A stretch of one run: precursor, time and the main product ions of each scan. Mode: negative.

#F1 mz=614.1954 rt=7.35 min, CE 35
{"moz": [306.1704, 377.9569, 400.2141, 468.9009, 472.0280, 523.3330, 523.9583, 526.4301, 567.7756, 586.8377, 590.8444, 595.7668], "height": [76, 16, 9, 5, 24, 24, 36, 31, 100, 6, 86, 9]}

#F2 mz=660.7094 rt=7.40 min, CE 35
{"moz": [218.9592, 262.7810, 265.0738, 353.0246, 487.4147, 524.9243, 570.6983, 586.8192, 598.8470, 614.9679, 616.3265, 617.3350, 638.3022], "height": [14, 10, 11, 100, 4, 3, 11, 8, 18, 75, 15, 6, 10]}

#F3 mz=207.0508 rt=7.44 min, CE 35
{"moz": [160.9890, 162.9649, 179.0499, 188.9595, 191.9611], "height": [100, 53, 4, 2, 3]}

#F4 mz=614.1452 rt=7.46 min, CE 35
{"moz": [343.1260, 383.3451, 467.9882, 469.6545, 486.8869, 490.7158, 516.7180, 524.0578, 524.8824, 526.7958, 540.4732, 546.9119, 567.6243, 568.9803, 570.6038, 585.8903, 590.9020, 596.3618, 604.9700], "height": [15, 13, 9, 11, 5, 31, 29, 52, 13, 10, 6, 10, 25, 10, 100, 12, 9, 35, 14]}

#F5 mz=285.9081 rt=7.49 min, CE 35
{"moz": [239.8928, 241.9160, 257.9827], "height": [100, 10, 3]}

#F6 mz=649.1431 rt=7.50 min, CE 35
{"moz": [355.0892, 503.0984, 505.0029, 558.5939, 566.7041, 574.9575, 602.6533, 604.2998, 605.3785, 618.9429, 620.1162, 625.7319, 627.1243, 640.7331], "height": [10, 15, 6, 52, 10, 39, 30, 45, 100, 32, 20, 23, 13, 18]}

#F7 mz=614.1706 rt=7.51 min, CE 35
{"moz": [192.0403, 272.2711, 392.1891, 394.1654, 467.8323, 469.4749, 523.9282, 525.8970, 553.4547, 556.1597, 568.2305, 570.1369, 595.7817, 596.8939], "height": [71, 87, 59, 18, 64, 96, 54, 15, 49, 14, 100, 38, 41, 44]}

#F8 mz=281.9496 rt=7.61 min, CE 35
{"moz": [235.8890, 238.0044, 263.8630], "height": [100, 3, 3]}

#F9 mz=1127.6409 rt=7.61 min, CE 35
{"moz": [870.5955, 1062.5009], "height": [100, 54]}

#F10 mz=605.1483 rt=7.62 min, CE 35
{"moz": [224.8888, 269.1713, 297.9306, 311.3194, 340.7846, 401.4349, 431.4582, 443.0931, 455.3391, 458.8912, 473.1326, 541.5670, 545.2155, 558.9183, 563.3420, 564.4525, 582.0507, 588.1429, 598.2883], "height": [1, 100, 2, 17, 4, 2, 3, 10, 6, 5, 51, 7, 30, 10, 92, 2, 9, 2, 2]}

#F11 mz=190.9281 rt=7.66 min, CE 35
{"moz": [111.0084, 146.8716], "height": [1, 100]}

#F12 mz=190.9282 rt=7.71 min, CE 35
{"moz": [102.8130, 146.8505], "height": [1, 100]}

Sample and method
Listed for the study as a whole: Petroselinum crispum, blank sample
Instrument: LTQ-FT (Thermo Fisher Scientific)
Sample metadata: tissue: root; cultivar: Paramount; organism: Petroselinum crispum; treatment: cultivation shelf grown
Data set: LC-MS analysis of parsley
